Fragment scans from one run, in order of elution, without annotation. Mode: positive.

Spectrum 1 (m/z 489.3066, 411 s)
117.0956 <31>
131.0760 <31>
155.0143 <29>
453.2986 <70>
453.7938 <40>
454.3037 <29>
487.3227 <32>
487.3720 <37>
489.3062 <999>

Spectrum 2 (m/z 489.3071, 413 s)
122.0316 <45>
165.0951 <36>
355.2186 <33>
433.2473 <28>
443.2624 <28>
453.2875 <58>
453.8003 <30>
487.2973 <31>
487.3420 <56>
489.3056 <999>

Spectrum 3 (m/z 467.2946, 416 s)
147.1170 <54>
292.3020 <187>
293.3065 <119>
311.3161 <59>
337.2102 <85>
427.2838 <86>
431.2809 <66>
438.2862 <89>
465.2985 <111>
467.2927 <999>

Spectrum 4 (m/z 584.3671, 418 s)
89.0645 <30>
131.0752 <108>
189.1123 <17>
201.0984 <28>
230.1220 <33>
259.1419 <40>
288.1575 <17>
327.1823 <22>
377.2246 <23>
499.3308 <21>
517.3136 <18>
548.3560 <323>
548.8596 <209>
549.3604 <96>
584.3654 <999>

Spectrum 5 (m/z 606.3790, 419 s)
103.0798 <36>
131.0738 <124>
142.9436 <32>
230.1183 <46>
260.1574 <18>
275.2066 <20>
355.2169 <23>
539.2669 <26>
570.3682 <223>
570.8705 <151>
571.3705 <89>
571.8746 <19>
603.4058 <30>
604.4114 <22>
606.3796 <999>

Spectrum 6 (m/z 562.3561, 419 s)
95.0893 <20>
131.0746 <130>
146.0673 <24>
201.0995 <59>
259.1432 <24>
497.3197 <24>
526.3439 <400>
526.8459 <219>
527.3474 <95>
562.3528 <999>

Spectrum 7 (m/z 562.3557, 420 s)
117.0948 <16>
131.0753 <135>
146.0623 <16>
194.1081 <16>
201.1019 <29>
230.1212 <36>
259.1450 <24>
526.3450 <366>
526.8420 <169>
527.3505 <125>
559.2956 <18>
559.3308 <26>
562.3539 <999>

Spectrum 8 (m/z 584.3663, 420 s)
103.0796 <41>
131.0747 <126>
189.1191 <13>
201.0997 <17>
230.1181 <20>
259.1436 <22>
501.3244 <16>
548.3550 <297>
548.8553 <179>
549.3555 <51>
549.8646 <21>
581.4395 <24>
584.3661 <999>

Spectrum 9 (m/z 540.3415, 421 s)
103.0824 <19>
131.0744 <110>
132.0776 <25>
201.1041 <25>
223.1333 <21>
259.1429 <23>
288.1635 <19>
337.2131 <19>
395.4882 <23>
498.5053 <23>
504.3290 <252>
504.8346 <151>
505.3355 <69>
505.8339 <37>
507.4981 <29>
538.3513 <18>
540.3406 <999>

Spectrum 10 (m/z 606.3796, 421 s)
103.0796 <25>
117.0952 <28>
131.0747 <98>
175.1410 <21>
259.1435 <24>
337.2049 <19>
355.2211 <28>
539.2691 <19>
570.3677 <191>
570.8722 <152>
571.3752 <60>
603.3920 <30>
606.3805 <999>

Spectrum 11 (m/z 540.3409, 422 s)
103.0778 <19>
117.0954 <28>
131.0751 <65>
230.1204 <26>
242.2866 <18>
259.1468 <31>
504.3310 <193>
504.8332 <106>
505.3352 <72>
511.3367 <21>
540.3420 <999>

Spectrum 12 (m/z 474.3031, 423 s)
107.0896 <50>
109.1067 <64>
123.1254 <50>
139.0294 <73>
147.1216 <75>
152.0355 <54>
163.1532 <57>
165.0927 <218>
201.0112 <55>
205.1247 <88>
218.0382 <58>
246.0308 <66>
288.1640 <52>
438.2926 <347>
438.7951 <338>
439.2971 <114>
474.3026 <999>

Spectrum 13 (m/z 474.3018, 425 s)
107.0906 <29>
123.1238 <29>
131.0775 <41>
135.1229 <26>
139.0288 <24>
147.1222 <37>
153.1321 <26>
165.0937 <97>
201.1031 <23>
203.1063 <24>
205.1264 <43>
223.1320 <23>
230.1232 <35>
261.1421 <23>
438.2924 <394>
438.7967 <148>
439.2967 <48>
474.3005 <999>

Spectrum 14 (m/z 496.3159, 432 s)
117.0964 <17>
155.0135 <104>
213.1254 <23>
389.2157 <22>
429.3034 <26>
467.3119 <40>
477.2952 <24>
496.3150 <999>

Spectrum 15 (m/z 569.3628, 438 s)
87.0497 <7>
103.0424 <8>
103.0791 <9>
117.0935 <13>
131.0730 <11>
142.9428 <8>
165.0940 <13>
175.1372 <16>
230.1196 <9>
233.1762 <8>
303.1520 <8>
361.1873 <8>
389.2520 <10>
477.2663 <9>
533.3502 <40>
533.8524 <20>
535.3143 <9>
540.3602 <18>
540.8653 <14>
569.3633 <999>

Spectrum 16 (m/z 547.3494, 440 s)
103.0443 <14>
117.0966 <34>
175.1381 <13>
313.2041 <16>
317.1583 <11>
345.2355 <15>
375.2078 <16>
389.2556 <9>
433.2414 <18>
491.2837 <12>
511.3384 <20>
511.8436 <20>
518.3463 <16>
518.8514 <22>
523.3326 <15>
544.3632 <10>
545.3436 <11>
545.3688 <14>
547.3489 <999>

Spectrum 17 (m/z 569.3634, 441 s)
103.0444 <18>
117.0956 <21>
165.0950 <21>
175.1387 <13>
233.1838 <13>
303.1397 <11>
361.1841 <14>
419.2260 <13>
477.2614 <9>
478.2725 <9>
533.3460 <15>
535.3099 <13>
540.3549 <26>
540.8637 <12>
569.3622 <999>

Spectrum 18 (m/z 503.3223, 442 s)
131.0747 <28>
230.1207 <30>
288.1667 <21>
467.3142 <431>
467.8154 <149>
468.3161 <74>
500.3451 <21>
501.3146 <42>
501.3576 <177>
503.3231 <999>

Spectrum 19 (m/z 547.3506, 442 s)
103.0425 <9>
117.0952 <46>
313.2034 <13>
375.1995 <16>
433.2467 <13>
505.3341 <11>
511.3437 <45>
511.8443 <22>
518.3505 <18>
518.8397 <24>
523.3375 <11>
524.3453 <12>
547.3486 <999>

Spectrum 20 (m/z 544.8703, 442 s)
117.0956 <357>
407.2132 <261>
433.2379 <298>
442.4965 <242>
491.2854 <307>
511.3398 <999>
511.8455 <292>
518.3481 <469>
518.8398 <254>
543.3259 <391>

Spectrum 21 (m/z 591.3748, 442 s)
117.0947 <29>
131.0772 <54>
347.1726 <49>
555.3616 <40>
555.8732 <46>
556.3613 <25>
562.3826 <40>
591.3747 <999>

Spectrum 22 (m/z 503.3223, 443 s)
201.1036 <49>
259.1334 <43>
385.2169 <45>
461.2792 <46>
467.3140 <474>
467.8121 <195>
468.3142 <88>
501.3567 <999>
503.3214 <873>

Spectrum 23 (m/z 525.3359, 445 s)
104.1109 <27>
117.0942 <19>
131.0749 <16>
155.0167 <17>
159.1052 <14>
175.1367 <13>
184.0771 <105>
255.1641 <15>
331.2144 <15>
341.3076 <62>
342.3094 <16>
389.2160 <25>
447.2593 <20>
455.3358 <24>
489.3246 <19>
496.3286 <48>
496.8281 <34>
497.3330 <20>
505.3050 <12>
525.3358 <999>

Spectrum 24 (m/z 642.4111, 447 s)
117.0945 <25>
131.0739 <124>
339.2227 <105>
340.2273 <61>
343.2244 <82>
344.2293 <24>
345.2372 <58>
346.2789 <32>
357.2348 <209>
358.2363 <59>
375.2440 <77>
469.3595 <19>
606.3971 <102>
606.8986 <113>
607.3999 <75>
607.8961 <19>
639.4927 <52>
640.4907 <19>
642.4090 <999>

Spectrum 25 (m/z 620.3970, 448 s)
87.0487 <13>
117.0960 <47>
131.0742 <91>
175.1367 <23>
195.0047 <17>
233.1790 <21>
321.2414 <47>
371.2158 <18>
443.2638 <14>
584.3859 <115>
584.8856 <78>
585.3871 <46>
585.8843 <15>
617.4081 <15>
620.3968 <999>

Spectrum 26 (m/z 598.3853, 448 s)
103.0819 <13>
117.0937 <23>
131.0737 <76>
175.1370 <20>
299.2585 <37>
300.2702 <19>
303.1468 <13>
462.2728 <13>
562.3705 <134>
562.8740 <65>
563.3743 <48>
598.3840 <999>

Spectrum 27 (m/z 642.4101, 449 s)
103.0800 <13>
117.0958 <37>
131.0762 <28>
133.0905 <16>
175.1379 <23>
259.1449 <16>
339.2220 <20>
340.2324 <13>
343.2261 <35>
357.2346 <32>
375.2498 <16>
449.2350 <14>
469.3756 <17>
507.2889 <12>
606.3950 <50>
606.8962 <27>
607.3915 <16>
623.3525 <18>
639.4855 <13>
642.4108 <999>

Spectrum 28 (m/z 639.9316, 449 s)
103.0816 <508>
117.0960 <760>
131.0764 <999>
173.1368 <252>
175.1371 <452>
313.2066 <250>
343.2300 <275>
355.2168 <749>
357.2357 <552>
373.2305 <363>
374.2347 <278>
606.4071 <946>
606.9039 <966>
607.4026 <325>
623.3513 <214>
636.4208 <988>
636.9124 <552>
637.4119 <380>
638.3820 <272>

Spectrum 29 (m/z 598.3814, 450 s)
99.0819 <9>
103.0414 <11>
117.0949 <31>
131.0739 <29>
175.1384 <22>
303.1504 <10>
313.2052 <10>
361.1913 <18>
371.2394 <9>
419.2239 <9>
429.2895 <8>
464.2975 <9>
477.2675 <15>
562.3716 <78>
562.8738 <45>
563.3806 <30>
569.3802 <15>
598.3832 <999>

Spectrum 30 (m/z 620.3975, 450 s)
99.0859 <10>
103.0453 <11>
117.0951 <38>
118.0995 <10>
131.0752 <38>
175.1370 <38>
289.1238 <11>
321.2384 <14>
371.2321 <13>
405.2192 <12>
463.2549 <16>
487.3374 <9>
521.2974 <10>
584.3836 <37>
584.8845 <49>
585.3915 <14>
591.3909 <24>
617.3901 <9>
620.3959 <999>

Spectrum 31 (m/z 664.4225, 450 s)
99.0877 <22>
117.0933 <39>
131.0727 <20>
133.0923 <20>
175.1322 <23>
377.1839 <36>
609.3431 <19>
628.3903 <33>
628.9186 <31>
635.4182 <32>
661.4636 <19>
662.3916 <23>
664.4245 <999>

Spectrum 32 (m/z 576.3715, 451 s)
103.0444 <13>
117.0945 <38>
131.0723 <18>
157.1256 <9>
175.1348 <12>
176.1398 <12>
233.1778 <11>
317.1601 <12>
375.2076 <21>
376.2098 <10>
433.2442 <9>
540.3602 <33>
540.8599 <28>
541.3565 <17>
547.3627 <36>
547.8692 <20>
573.3550 <16>
576.3702 <999>

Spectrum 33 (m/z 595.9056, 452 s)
99.0864 <243>
103.0451 <486>
117.0944 <999>
118.0980 <216>
131.0723 <347>
147.0702 <350>
157.1078 <489>
175.0600 <238>
175.1367 <577>
233.1793 <409>
313.2003 <289>
361.1866 <475>
419.2334 <550>
477.2737 <270>
478.2769 <206>
525.3453 <401>
562.3652 <927>
562.8669 <438>
569.3762 <841>
569.8801 <403>
593.3655 <240>
594.3521 <289>

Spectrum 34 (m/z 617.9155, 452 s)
99.0857 <289>
103.0467 <246>
115.0778 <204>
117.0949 <988>
175.1386 <999>
176.1388 <244>
215.1489 <346>
233.1783 <289>
313.2046 <257>
331.2145 <292>
347.1724 <287>
405.2115 <338>
521.3008 <380>
584.3865 <493>
584.8543 <300>
591.3815 <292>
591.8951 <404>
614.4086 <817>
614.9088 <316>
616.3323 <287>
616.3752 <343>

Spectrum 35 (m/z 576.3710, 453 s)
99.0847 <12>
103.0440 <15>
117.0971 <28>
131.0755 <20>
175.1367 <19>
255.1632 <7>
313.2019 <7>
317.1665 <7>
371.2518 <8>
375.2011 <17>
389.2595 <7>
433.2454 <13>
491.2857 <8>
540.3604 <33>
540.8667 <20>
541.3633 <9>
547.3711 <25>
547.8716 <21>
548.3707 <13>
549.3235 <16>
573.3857 <8>
576.3705 <999>

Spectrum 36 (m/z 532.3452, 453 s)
131.0752 <53>
327.1759 <20>
389.2544 <18>
496.3344 <329>
496.8329 <246>
497.3365 <95>
532.3436 <999>

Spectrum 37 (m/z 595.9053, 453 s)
103.0434 <436>
117.0946 <872>
131.0776 <248>
147.0719 <239>
157.1084 <348>
175.1367 <878>
238.1368 <239>
303.1418 <291>
361.1871 <345>
389.2499 <285>
419.2307 <563>
477.2672 <251>
478.2733 <333>
525.3437 <381>
535.3148 <257>
562.3758 <917>
562.8694 <242>
569.3782 <999>
569.8812 <593>
592.3867 <439>
592.8981 <312>
593.3558 <584>

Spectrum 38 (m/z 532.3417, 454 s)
117.0956 <23>
131.0764 <52>
175.1348 <20>
230.1196 <26>
447.2960 <20>
496.1697 <20>
496.3344 <344>
496.8347 <290>
497.3285 <86>
505.3368 <21>
532.3430 <999>

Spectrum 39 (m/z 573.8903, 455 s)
103.0446 <724>
115.0791 <478>
117.0945 <808>
131.0732 <470>
157.1247 <418>
161.0854 <454>
175.1410 <525>
233.1827 <382>
276.0657 <518>
317.1615 <541>
375.2000 <422>
389.2568 <633>
433.2435 <800>
491.2894 <529>
540.3577 <713>
540.8566 <406>
547.3727 <999>
547.8744 <840>
549.3314 <545>
570.3809 <390>
570.8754 <442>
572.3454 <366>

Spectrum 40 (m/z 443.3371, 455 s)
95.0897 <51>
107.0917 <37>
109.1050 <43>
119.0902 <43>
121.1035 <43>
123.1215 <77>
135.1196 <61>
147.1223 <40>
149.1378 <39>
151.0790 <55>
161.1373 <73>
163.1163 <34>
165.0954 <152>
166.0960 <49>
173.1321 <37>
175.1136 <43>
189.1671 <41>
203.1853 <40>
215.1811 <68>
229.1981 <74>
423.3664 <60>
443.3373 <999>

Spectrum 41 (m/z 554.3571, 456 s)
87.0492 <16>
115.0798 <17>
117.0963 <17>
331.1784 <15>
389.2178 <15>
447.2679 <18>
518.3461 <15>
518.8449 <25>
525.3477 <26>
525.8581 <15>
526.3574 <17>
551.6817 <15>
554.3560 <999>

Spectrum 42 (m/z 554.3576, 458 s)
117.0610 <13>
117.0953 <20>
131.0760 <9>
157.1078 <9>
313.2058 <11>
331.2163 <11>
389.2208 <15>
447.2631 <17>
505.2986 <9>
518.3454 <20>
518.8444 <16>
525.3544 <45>
525.8542 <33>
526.3527 <13>
554.3557 <999>

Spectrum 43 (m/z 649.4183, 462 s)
103.0433 <15>
117.0954 <32>
131.0746 <16>
175.1374 <49>
233.1763 <17>
313.1972 <11>
331.2115 <11>
335.2482 <14>
347.1763 <18>
463.2582 <13>
521.2878 <17>
579.3350 <19>
613.4014 <41>
613.9112 <36>
614.4139 <15>
620.4121 <17>
637.3784 <14>
646.4590 <13>
647.4265 <15>
649.4169 <999>

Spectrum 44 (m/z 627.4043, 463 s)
81.0368 <12>
103.0803 <11>
117.0959 <28>
118.0983 <8>
131.0754 <17>
175.1365 <22>
233.1821 <13>
303.1396 <9>
361.1831 <10>
371.2427 <8>
389.2556 <12>
419.2253 <9>
429.3024 <8>
477.2683 <8>
535.3033 <10>
591.3957 <39>
591.8900 <19>
592.4091 <10>
593.3532 <14>
598.3939 <13>
598.9055 <16>
627.4039 <999>

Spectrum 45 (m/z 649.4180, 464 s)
81.0361 <12>
87.0487 <14>
103.0426 <15>
117.0952 <47>
155.0154 <9>
157.1257 <13>
175.1391 <25>
233.1766 <18>
347.1650 <15>
371.2458 <8>
405.2140 <11>
463.2457 <11>
521.2972 <21>
579.3427 <11>
613.4035 <17>
613.8917 <11>
620.4102 <28>
620.9197 <10>
621.4140 <19>
637.3802 <18>
647.4300 <21>
649.4168 <999>

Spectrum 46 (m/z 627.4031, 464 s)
99.0859 <8>
103.0436 <14>
117.0954 <31>
175.1372 <25>
186.1290 <7>
205.1114 <8>
233.1788 <19>
255.1606 <10>
303.1476 <7>
313.2032 <8>
361.1885 <12>
389.2554 <9>
419.2266 <10>
447.2986 <9>
477.2694 <11>
535.3129 <15>
591.3981 <16>
591.8962 <9>
593.3521 <9>
598.4015 <22>
598.8972 <10>
627.4042 <999>

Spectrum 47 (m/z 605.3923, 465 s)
103.0441 <21>
117.0950 <28>
131.0770 <14>
157.1266 <13>
165.0935 <31>
175.1354 <16>
179.1024 <11>
233.1775 <15>
317.1614 <13>
375.2028 <17>
433.2399 <15>
491.2801 <15>
549.3266 <9>
569.3846 <22>
569.8813 <16>
570.3793 <14>
576.3867 <16>
576.8939 <18>
602.3510 <9>
602.3925 <9>
603.4033 <13>
605.3912 <999>

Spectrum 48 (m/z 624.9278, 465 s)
87.0484 <173>
103.0444 <257>
117.0965 <492>
131.0737 <276>
157.1275 <170>
175.1372 <529>
303.1467 <313>
331.2149 <179>
361.1877 <272>
371.2448 <213>
389.2543 <395>
477.2659 <374>
535.3076 <198>
591.3885 <208>
593.3481 <293>
598.4031 <542>
598.9018 <263>
621.4183 <347>
622.0293 <999>
622.4111 <176>
623.0366 <225>
623.3901 <202>

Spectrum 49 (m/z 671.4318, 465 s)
87.0493 <17>
99.0871 <19>
103.0443 <27>
115.0787 <21>
117.0948 <63>
175.1392 <48>
186.1267 <17>
233.1776 <29>
235.1215 <19>
313.1999 <19>
331.2169 <16>
333.1570 <29>
449.2345 <18>
565.3240 <16>
638.3867 <21>
669.3889 <32>
671.4305 <999>

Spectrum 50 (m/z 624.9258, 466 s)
87.0500 <278>
103.0431 <244>
108.0899 <206>
115.0801 <181>
117.0964 <561>
157.1048 <190>
175.1370 <453>
176.1385 <164>
233.1786 <169>
313.2057 <247>
361.1868 <235>
389.2551 <388>
419.2277 <310>
477.2684 <285>
535.3116 <439>
591.3887 <172>
593.3510 <311>
598.4003 <500>
598.8970 <307>
621.4208 <506>
621.9093 <213>
622.0280 <999>

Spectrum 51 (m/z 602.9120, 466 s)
103.0440 <437>
115.0807 <292>
117.0956 <999>
157.1263 <246>
165.0939 <616>
175.1374 <559>
233.1787 <456>
313.2019 <515>
317.1610 <277>
331.2178 <251>
371.2453 <267>
375.1994 <528>
429.2820 <305>
433.2465 <629>
491.2882 <670>
549.3270 <476>
569.3723 <339>
569.8822 <417>
576.3849 <696>
576.8871 <365>
599.4060 <323>
601.3627 <259>

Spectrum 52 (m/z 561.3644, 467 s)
117.0965 <24>
131.0737 <79>
175.1404 <28>
447.2961 <22>
519.3160 <31>
525.3016 <20>
525.3544 <410>
525.8571 <213>
526.3606 <88>
558.3594 <36>
558.6878 <20>
559.3780 <24>
561.3630 <999>

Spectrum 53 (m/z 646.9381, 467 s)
103.0439 <275>
117.0972 <208>
131.0740 <251>
175.1366 <350>
471.3842 <350>
521.2940 <188>
613.4040 <235>
613.8956 <273>
614.3776 <171>
620.4079 <184>
620.9150 <170>
643.4350 <999>
643.9332 <695>
644.4268 <215>
645.4144 <403>

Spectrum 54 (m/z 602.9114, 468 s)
87.0508 <214>
99.0840 <353>
103.0444 <512>
117.0950 <999>
131.0756 <232>
157.1272 <282>
165.0956 <525>
175.1351 <454>
371.2390 <362>
375.2086 <384>
389.2576 <337>
433.2412 <582>
491.2853 <392>
492.2853 <179>
547.3008 <214>
550.3378 <210>
569.3783 <344>
576.3833 <626>
576.8845 <190>
599.4034 <333>
599.9099 <395>
601.3633 <179>

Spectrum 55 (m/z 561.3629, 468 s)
117.0982 <40>
131.0746 <66>
429.2968 <29>
525.3549 <315>
525.8544 <251>
526.3629 <128>
526.8510 <29>
558.0199 <45>
558.3603 <71>
558.6960 <28>
559.0366 <35>
559.3790 <29>
561.3659 <999>

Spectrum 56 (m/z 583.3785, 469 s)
87.0470 <15>
117.0590 <16>
117.0949 <26>
175.1408 <18>
331.1699 <18>
331.2050 <15>
389.2129 <24>
447.2642 <16>
505.3003 <13>
545.3665 <14>
547.3624 <20>
547.8630 <17>
548.3707 <13>
554.3715 <42>
554.8825 <34>
555.3784 <20>
583.3776 <999>

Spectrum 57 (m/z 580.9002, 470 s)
117.0597 <272>
117.0945 <529>
175.1378 <320>
186.1280 <325>
313.2049 <218>
331.1759 <232>
389.2126 <368>
447.2581 <249>
447.2956 <328>
547.3658 <303>
554.3702 <999>
554.8689 <622>
577.9150 <229>
579.3503 <260>

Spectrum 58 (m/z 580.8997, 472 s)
117.0578 <219>
117.0956 <800>
175.1398 <502>
233.1786 <283>
313.1973 <212>
331.2106 <237>
389.2224 <298>
447.2564 <589>
505.3037 <484>
547.3672 <326>
554.3707 <999>
554.8752 <591>
563.3398 <237>
577.3940 <255>

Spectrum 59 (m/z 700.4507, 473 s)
117.0962 <37>
175.1371 <48>
233.1776 <26>
331.2121 <19>
391.1918 <16>
664.4365 <32>
664.9350 <29>
681.4053 <15>
700.4491 <999>

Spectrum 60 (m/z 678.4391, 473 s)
103.0434 <16>
117.0957 <43>
131.0752 <22>
175.1361 <20>
233.1762 <19>
579.3484 <16>
642.4211 <44>
642.9329 <43>
643.4251 <16>
643.9274 <17>
649.4335 <20>
675.4409 <31>
678.4382 <999>

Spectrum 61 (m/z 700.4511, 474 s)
87.0472 <13>
103.0444 <20>
117.0949 <51>
131.0749 <17>
133.0922 <17>
157.1054 <13>
157.1293 <18>
175.1379 <51>
233.1792 <27>
313.2011 <20>
333.1518 <12>
389.2551 <12>
391.1975 <14>
507.2779 <16>
563.3892 <13>
565.3174 <14>
623.3587 <19>
664.4373 <16>
671.4405 <14>
671.9568 <18>
681.4103 <15>
700.4512 <999>

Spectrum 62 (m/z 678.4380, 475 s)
87.0487 <11>
99.0851 <23>
103.0417 <10>
117.0942 <52>
131.0758 <24>
157.1291 <10>
175.1381 <55>
186.1281 <21>
233.1784 <18>
347.1691 <14>
389.2545 <18>
447.2915 <10>
505.3290 <10>
521.2916 <20>
637.3844 <11>
638.3831 <12>
642.4250 <23>
642.9310 <20>
649.4396 <24>
649.9344 <13>
678.4368 <999>

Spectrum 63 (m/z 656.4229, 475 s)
87.0490 <13>
99.0866 <23>
117.0974 <24>
131.0758 <18>
157.1079 <13>
175.1380 <51>
215.1491 <12>
233.1769 <15>
361.1813 <14>
371.2467 <13>
389.2556 <15>
487.3292 <12>
545.3656 <15>
593.3484 <12>
620.4122 <27>
620.9191 <22>
627.4186 <14>
627.9235 <16>
651.3952 <27>
656.4240 <999>

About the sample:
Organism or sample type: Mus musculus
Mass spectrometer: impact
Preparation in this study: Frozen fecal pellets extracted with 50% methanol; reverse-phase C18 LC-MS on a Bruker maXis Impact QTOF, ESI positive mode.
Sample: infection phase: post; method: LC-MS C18 positive ESI, maXis Impact; treatment: Trypanosoma cruzi infection (CL+Luc); material: feces; latitude and longitude as deposited: 32.84 N, 117.26 W; health: Chagas disease (infected); time: day 7 post-infection; extract: 50% methanol
MassIVE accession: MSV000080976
